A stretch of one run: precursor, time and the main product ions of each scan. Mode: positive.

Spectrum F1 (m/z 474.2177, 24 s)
abundant (>30%): 132.102
less abundant (10-30%): 132.078; 86.098
low abundance (<10%): 163.060; 145.050; 133.106; 131.082; 87.101

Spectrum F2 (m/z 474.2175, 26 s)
abundant (>30%): 132.102; 132.077; 86.098
less abundant (10-30%): 131.082
low abundance (<10%): 257.112; 218.142; 163.062; 145.051; 133.105; 127.038; 91.040; 87.100; 85.028

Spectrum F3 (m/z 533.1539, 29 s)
abundant (>30%): 362.097; 353.092; 272.065; 191.040
less abundant (10-30%): 363.100; 344.090; 321.048; 281.072; 279.038; 263.059; 200.044
low abundance (<10%): 381.073; 365.104; 364.113; 363.065; 332.078; 261.029; 254.054; 209.047; 195.087; 182.032; 179.037; 91.040

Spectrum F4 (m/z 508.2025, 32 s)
abundant (>30%): 166.086; 120.081
less abundant (10-30%): 167.091
low abundance (<10%): 365.109; 279.039; 163.060; 149.061; 145.046; 131.051; 121.085; 103.055

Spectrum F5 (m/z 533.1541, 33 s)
abundant (>30%): 362.097; 353.092; 272.064
less abundant (10-30%): 363.097; 281.070; 279.038; 263.060; 200.046; 191.039
low abundance (<10%): 365.107; 364.090; 354.095; 344.084; 321.051; 261.032; 242.057; 219.017; 195.084; 182.035; 170.035; 163.062; 91.046

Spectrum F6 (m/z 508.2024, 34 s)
abundant (>30%): 166.087; 120.081
less abundant (10-30%): 167.091; 121.084
low abundance (<10%): 365.107; 279.034; 166.052; 163.060; 149.061; 145.049; 127.039

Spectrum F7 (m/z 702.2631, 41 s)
abundant (>30%): 365.106; 163.060
less abundant (10-30%): 325.113
low abundance (<10%): 366.107; 362.096; 343.122; 164.062; 145.050; 127.038

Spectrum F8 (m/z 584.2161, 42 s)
abundant (>30%): 365.105
less abundant (10-30%): 366.107; 242.012
low abundance (<10%): 367.115; 365.031; 242.100; 163.059; 162.054; 145.050

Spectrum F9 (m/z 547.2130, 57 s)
abundant (>30%): 205.097; 188.071
less abundant (10-30%): 365.103; 189.074; 146.061
low abundance (<10%): 206.097; 159.095; 144.081; 118.067

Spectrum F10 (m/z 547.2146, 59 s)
abundant (>30%): 205.098; 188.070
less abundant (10-30%): 365.105; 189.074; 146.057
low abundance (<10%): 279.041; 159.095

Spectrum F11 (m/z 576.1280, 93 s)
abundant (>30%): 415.081; 397.068; 272.044; 254.034; 210.044
less abundant (10-30%): 416.084; 345.111; 327.100; 276.999; 255.037; 236.023; 228.054; 218.013; 192.034
low abundance (<10%): 510.051; 417.083; 398.070; 394.302; 383.084; 372.092; 371.090; 365.103; 358.060; 353.078; 346.115; 328.104; 309.091; 295.014; 273.047; 256.034; 253.984; 237.025; 211.049; 180.065; 174.023; 105.036

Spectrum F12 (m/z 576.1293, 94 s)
abundant (>30%): 415.081; 397.071; 345.114; 272.043; 254.034; 236.022
less abundant (10-30%): 416.083; 371.088; 327.102; 277.003; 228.056; 210.043; 192.035
low abundance (<10%): 438.101; 433.093; 417.086; 399.075; 398.075; 394.298; 376.068; 372.096; 358.058; 353.080; 346.114; 328.104; 295.011; 278.002; 273.044; 258.031; 255.041; 237.026; 229.057; 218.015; 180.063; 174.022; 105.036

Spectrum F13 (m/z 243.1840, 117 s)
abundant (>30%): 162.055
less abundant (10-30%): 161.046; 144.045; 133.054; 102.092
low abundance (<10%): 163.056; 128.107; 123.119; 116.049; 85.030; 84.084; 82.071; 81.066

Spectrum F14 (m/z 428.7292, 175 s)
abundant (>30%): 165.091
less abundant (10-30%): 368.195; 297.156; 279.042; 169.097
low abundance (<10%): 369.197; 341.210; 340.197; 269.161; 226.116; 166.093; 137.092; 106.051

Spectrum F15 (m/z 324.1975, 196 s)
abundant (>30%): 235.144; 233.128; 175.120; 136.076
less abundant (10-30%): 274.187; 261.122; 257.158; 202.106; 158.092; 145.053; 142.099; 137.078; 116.072; 102.092; 86.098; 70.068
low abundance (<10%): 258.162; 258.131; 243.091; 236.149; 234.132; 215.146; 214.159; 193.139; 176.122; 130.102; 123.119; 119.048; 119.020; 112.088; 91.055; 87.100; 72.082; 71.070

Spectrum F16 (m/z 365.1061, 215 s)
abundant (>30%): 365.105
less abundant (10-30%): 256.144; 129.101
low abundance (<10%): 347.098; 284.146; 244.166; 202.109; 170.065; 145.050; 132.079; 104.052; 84.082; 70.066

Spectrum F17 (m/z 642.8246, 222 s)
abundant (>30%): 302.134
less abundant (10-30%): 365.103; 303.138; 155.082
low abundance (<10%): 528.280; 401.199; 286.152; 127.089; 70.065

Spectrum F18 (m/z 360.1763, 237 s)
abundant (>30%): 347.169; 217.125; 216.124; 145.052; 140.109; 99.045; 91.041

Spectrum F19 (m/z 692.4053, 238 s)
abundant (>30%): 675.377; 177.113; 155.069; 133.088; 111.046; 89.061
less abundant (10-30%): 692.411; 676.405; 365.105; 199.095; 129.053; 125.059; 87.044

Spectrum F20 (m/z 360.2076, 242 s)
abundant (>30%): 337.173; 251.079; 233.072; 216.116; 207.057; 177.111; 163.058; 159.067; 145.050; 133.092; 115.038; 102.090; 89.061
less abundant (10-30%): 218.108; 203.110; 196.088; 123.119; 87.046

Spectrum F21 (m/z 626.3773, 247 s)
abundant (>30%): 623.032; 129.102
less abundant (10-30%): 624.033; 541.008; 329.218; 256.166; 230.149
low abundance (<10%): 626.377; 622.926; 622.026; 559.020; 550.333; 542.011; 540.008; 516.293; 499.268; 478.989; 476.997; 442.301; 434.240; 405.731; 369.246; 341.253; 330.220; 311.208; 294.180; 270.181; 261.124; 239.151; 233.127; 231.154; 212.139; 183.149; 130.107; 84.082

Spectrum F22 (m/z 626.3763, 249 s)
abundant (>30%): 623.032
less abundant (10-30%): 624.033; 329.218; 230.150; 129.103
low abundance (<10%): 626.377; 622.923; 622.027; 559.014; 541.005; 540.006; 516.291; 499.268; 478.994; 477.987; 442.303; 369.250; 330.219; 311.205; 261.124; 257.168; 256.166; 233.127; 231.151; 212.141; 136.076

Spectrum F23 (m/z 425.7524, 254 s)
abundant (>30%): 365.105; 177.114; 133.086; 102.068; 89.061
less abundant (10-30%): 366.112; 175.099; 149.012; 144.078; 80.056

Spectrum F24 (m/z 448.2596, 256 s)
abundant (>30%): 177.112; 144.079; 133.087; 89.061
less abundant (10-30%): 393.212; 155.104; 80.058

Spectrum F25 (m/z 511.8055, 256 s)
abundant (>30%): 406.231; 405.729; 261.124; 235.144; 233.129; 185.165; 136.076; 86.098
less abundant (10-30%): 499.268; 451.268; 437.252; 434.240; 419.242; 406.733; 402.214; 360.192; 349.186; 295.165; 275.149; 263.138; 262.127; 239.150; 234.131; 213.160; 186.169; 70.067
low abundance (<10%): 435.242; 420.242; 403.217; 321.156; 236.146; 214.158; 137.079; 115.087; 112.088; 72.083

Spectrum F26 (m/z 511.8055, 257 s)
abundant (>30%): 406.230; 405.729; 261.123; 235.144; 233.129; 185.165; 136.076; 86.098
less abundant (10-30%): 499.266; 451.267; 437.251; 434.241; 419.240; 402.213; 321.156; 295.166; 275.150; 263.139; 239.151; 234.132; 213.160; 186.169; 112.088; 72.083; 70.067
low abundance (<10%): 500.269; 435.244; 406.732; 403.216; 360.193; 349.186; 262.126; 256.176; 214.158; 137.079; 115.086

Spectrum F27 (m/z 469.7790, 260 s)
abundant (>30%): 177.114; 144.075; 133.085; 120.081; 102.069; 89.061
less abundant (10-30%): 435.059; 202.108; 166.090; 124.077; 122.065

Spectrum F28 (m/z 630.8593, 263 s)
abundant (>30%): 437.236; 349.182; 333.060; 177.112; 133.086; 89.060
less abundant (10-30%): 525.293; 481.263; 393.208; 375.200; 365.109; 331.177; 311.083; 287.152; 261.132; 239.148; 217.105; 199.096; 155.070; 137.060; 131.072; 113.061; 111.044; 87.046
low abundance (<10%): 305.159; 283.175; 245.136; 243.124; 226.115; 173.078; 134.088

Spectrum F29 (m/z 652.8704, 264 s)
abundant (>30%): 481.259; 437.239; 393.208; 349.183; 177.112; 133.086; 89.062
less abundant (10-30%): 569.313; 525.285; 463.252; 394.219; 375.201; 331.170; 311.080; 305.157; 287.147; 261.129; 243.126; 239.149; 199.095; 195.116; 155.074; 137.059; 113.058; 111.045; 87.045
low abundance (<10%): 526.290; 503.244; 482.270; 371.230; 283.175; 221.132; 175.097; 134.087; 99.044; 95.049

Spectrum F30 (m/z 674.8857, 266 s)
abundant (>30%): 437.235; 177.113; 133.085; 89.061
less abundant (10-30%): 525.285; 481.263; 393.209; 349.184; 331.178; 305.157; 261.132; 243.121; 239.148; 217.105; 212.103; 195.124; 188.070; 155.073
low abundance (<10%): 609.311; 569.319; 526.295; 438.244; 375.198; 365.109; 327.201; 287.148; 283.174; 205.098; 199.098; 178.115; 159.091; 151.097; 134.088; 131.072; 113.062; 95.048

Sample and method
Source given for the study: food metagenome
MS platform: maXis
Extract: ethanol
Material: Milk_cows_fluid_1_fat
Method: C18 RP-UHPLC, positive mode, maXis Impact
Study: GFOP - Food - Plate8 normalLQ
